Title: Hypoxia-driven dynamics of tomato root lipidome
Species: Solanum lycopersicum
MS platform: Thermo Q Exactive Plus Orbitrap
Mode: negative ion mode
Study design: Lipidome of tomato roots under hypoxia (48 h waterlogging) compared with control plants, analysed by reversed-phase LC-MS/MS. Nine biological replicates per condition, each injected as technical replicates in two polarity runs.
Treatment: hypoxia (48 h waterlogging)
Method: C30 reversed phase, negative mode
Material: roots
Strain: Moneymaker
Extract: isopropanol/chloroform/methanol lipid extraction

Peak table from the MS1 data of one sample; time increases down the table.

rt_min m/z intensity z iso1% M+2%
11.06 113.0240 1.2e5 - - -
11.06 957.5800 6.9e4 1 56 -
11.06 551.1989 6.2e4 - - -
11.08 815.4989 4.5e5 1 51 17
11.08 226.9781 2.6e5 - - -
11.08 456.2189 1.6e5 1 31 -
11.08 112.9810 1.5e5 - - -
11.08 158.9689 1.5e5 - - -
11.08 115.9150 1.3e5 - - -
11.08 564.4037 1.1e5 1 43 -
11.08 119.9230 9.4e4 - - -
11.08 667.4350 8.5e4 - - -
11.08 116.9691 6.8e4 - - -
11.08 112.9978 6.6e4 - - -
11.08 793.5111 6.4e4 - - -
11.11 100.9246 4.6e5 - - -
11.11 684.4615 4.0e5 1 40 11
11.11 841.5136 2.4e5 1 52 -
11.11 744.5271 2.4e5 1 40 -
11.11 158.9814 1.4e5 - - -
11.11 158.9682 1.3e5 - - -
11.11 411.2209 1.2e5 - - -
11.11 116.9238 8.7e4 - - -
11.11 640.4257 7.1e4 - - -
11.11 641.4278 5.4e4 - - -
11.14 920.5959 4.2e5 1 54 17
11.14 526.4478 1.4e5 1 55 -
11.14 794.4971 1.3e5 1 39 -
11.14 594.4353 7.5e4 1 34 -
11.14 623.4531 6.6e4 1 44 -
11.14 119.9334 5.9e4 - - -
11.16 819.5030 2.9e5 1 38 -
11.16 784.5138 1.9e5 1 40 -
11.19 146.9224 3.0e5 1 9 -
11.19 776.5536 2.6e5 1 45 13
11.24 973.4750 1.1e5 - - -
11.30 710.4771 2.2e5 - - -
11.32 888.5177 1.3e5 - - -
11.33 824.4797 6.3e4 - - -
11.37 764.5247 1.2e5 - - -
11.38 974.4745 6.6e4 1 50 -
11.42 133.9224 3.0e5 - - -
11.42 711.4806 1.1e5 - - -
11.42 636.4251 9.8e4 1 32 -
11.43 877.2162 3.5e5 1 75 72
11.45 933.5043 3.2e5 1 59 26
11.45 887.5142 2.1e5 - - -
11.45 239.0594 1.0e5 - - -
11.46 575.4352 9.8e4 1 42 -
11.46 945.5796 5.3e4 1 54 -
11.51 115.9148 7.3e4 - - -
11.51 789.5148 5.2e4 - - -
11.54 798.5294 2.1e5 1 50 16
11.54 113.0228 1.8e5 - - -
11.54 739.4564 1.7e5 1 43 12
11.54 330.8571 5.7e4 - - -
11.54 111.0074 5.3e4 - - -
11.56 200.8583 4.4e5 - - -
11.56 259.9008 1.8e5 - - -
11.56 655.4350 1.1e5 1 42 -
11.56 213.9103 9.5e4 - - -
11.56 160.9345 9.4e4 - - -
11.59 133.9224 5.6e5 - - -
11.59 782.4985 2.2e5 1 45 20
11.59 303.8986 1.9e5 1 13 -
11.59 199.8504 1.7e5 - - -
11.59 134.9206 1.6e5 - - -
11.59 158.9688 1.3e5 - - -
11.59 226.9781 1.1e5 - - -
11.59 201.8585 1.0e5 - - -
11.59 341.8574 9.9e4 - - -
11.59 176.9125 9.8e4 - - -
11.59 765.4724 9.4e4 1 51 -
11.59 792.5363 8.9e4 - - -
11.59 336.8559 8.8e4 - - -
11.59 256.9064 8.6e4 - - -
11.59 437.2061 7.3e4 1 32 -
11.59 334.8551 6.9e4 - - -
11.59 144.9282 6.2e4 - - -
11.59 407.1688 5.9e4 - - -
11.59 333.8560 5.3e4 - - -
11.62 812.5457 2.6e5 1 47 16
11.62 643.1788 1.8e5 1 64 18
11.62 113.0240 1.4e5 - - -
11.62 342.8552 1.1e5 - - -
11.62 115.9606 8.1e4 - - -
11.62 159.0406 7.9e4 - - -
11.62 600.4673 7.8e4 1 52 -
11.62 112.9901 6.8e4 - - -
11.62 629.1268 5.8e4 1 37 -
11.62 180.9726 5.5e4 - - -
11.62 716.4583 5.5e4 - - -
11.62 753.5171 5.3e4 - - -
11.65 819.5003 3.1e5 1 44 -
11.65 765.5148 1.6e5 1 38 -
11.65 740.5250 1.3e5 1 45 -
11.65 112.9801 1.2e5 - - -
11.65 112.9461 1.2e5 - - -
11.65 115.9153 8.7e4 - - -
11.67 714.5084 2.4e5 1 35 -
11.70 561.4194 1.3e5 - - -
11.70 127.0388 8.8e4 - - -
11.70 588.4671 8.7e4 1 43 -
11.70 158.9112 6.3e4 - - -
11.73 602.4802 1.2e5 1 37 -
11.73 886.4232 6.9e4 - - -
11.75 133.9224 4.5e5 - - -
11.75 369.3376 4.1e5 1 28 -
11.75 791.5319 1.5e5 - - -
11.81 818.5565 6.5e4 - - -
11.81 884.4231 6.1e4 - - -
11.83 885.4227 1.3e5 - - -
11.86 146.9224 3.0e5 - - -
11.86 383.2595 2.6e5 - - -
11.86 836.4179 1.0e5 - - -
11.86 112.9977 5.6e4 - - -
11.88 769.5031 4.3e5 1 61 12
11.88 731.4875 1.8e5 1 31 -
11.88 115.9151 8.1e4 - - -
11.91 774.5296 4.3e5 - - -
11.91 829.5134 1.1e5 1 61 -
11.91 843.4122 1.1e5 1 58 -
11.94 117.9178 5.1e5 - - -
11.94 740.4874 3.6e5 1 46 16
11.94 294.1796 7.2e4 - - -
11.96 146.9221 3.1e5 - - -
11.96 115.9609 1.1e5 - - -
11.96 115.8800 8.1e4 - - -
11.96 112.9464 5.9e4 - - -
11.99 148.9380 1.2e5 - - -
11.99 127.0389 1.2e5 - - -
11.99 135.8936 9.6e4 - - -
11.99 483.1959 9.4e4 - - -
11.99 112.9978 6.0e4 - - -
12.02 780.5185 4.0e5 1 51 15
12.02 144.9587 8.8e4 - - -
12.02 158.9833 7.6e4 - - -
12.02 384.2628 7.4e4 - - -
12.04 158.9675 1.7e5 - - -
12.04 754.5035 1.7e5 1 36 -
12.04 158.9800 1.3e5 - - -
12.04 115.9228 1.2e5 - - -
12.04 115.9594 1.2e5 - - -
12.04 116.9677 7.0e4 - - -
12.04 115.9249 6.2e4 - - -
12.10 858.4681 3.9e5 1 55 36
12.10 748.5146 2.6e5 1 53 34
12.10 870.5260 2.0e5 1 73 -
12.10 158.9814 1.8e5 - - -
12.10 159.0387 1.5e5 - - -
12.10 815.4606 1.3e5 1 45 -
12.10 812.4621 1.1e5 1 40 -
12.10 830.4737 7.6e4 1 39 81
12.10 848.4394 6.1e4 - - -
12.10 427.3430 5.9e4 - - -
12.12 775.5332 2.9e5 1 40 -
12.12 758.4706 1.1e5 - - -
12.12 157.9834 5.6e4 - - -
12.15 160.9783 3.1e5 - - -
12.15 783.5993 5.2e4 - - -
12.18 158.9095 1.5e5 - - -
12.18 102.9306 1.5e5 - - -
12.18 116.9237 9.6e4 - - -
12.18 730.5035 9.5e4 - - -
12.20 597.1889 1.7e5 1 43 -
12.20 583.1366 8.8e4 - - -
12.20 159.0413 8.8e4 - - -
12.20 116.9312 6.6e4 - - -
12.20 407.1690 5.8e4 - - -
12.20 116.9693 5.6e4 - - -
12.23 100.9246 4.9e5 - - -
12.23 724.4931 4.3e5 1 52 13
12.23 173.9254 1.5e5 - - -
12.23 115.8786 1.4e5 - - -
12.23 112.9883 1.4e5 - - -
12.23 780.5417 1.1e5 1 42 -
12.23 437.2059 1.1e5 - - -
12.23 190.9205 7.7e4 - - -
12.23 144.8661 7.5e4 - - -
12.23 551.1990 6.8e4 - - -
12.23 159.9818 6.4e4 - - -
12.26 118.9256 3.7e5 - - -
12.26 134.9206 2.2e5 - - -
12.26 128.9273 1.2e5 - - -
12.26 334.8550 1.1e5 - - -
12.26 160.9901 9.6e4 - - -
12.26 795.5294 6.4e4 - - -
12.26 353.2126 6.4e4 - - -
12.26 343.8529 5.8e4 - - -
12.28 134.8935 5.5e5 - - -
12.28 145.0495 3.7e5 - - -
12.28 199.8505 3.4e5 - - -
12.28 130.9278 3.4e5 - - -
12.28 131.9145 2.5e5 1 11 -
12.28 160.9174 2.3e5 - - -
12.28 226.9782 2.1e5 - - -
12.28 336.8558 1.8e5 - - -
12.28 256.9064 1.7e5 - - -
12.28 136.8905 1.7e5 - - -
12.28 101.9227 1.6e5 - - -
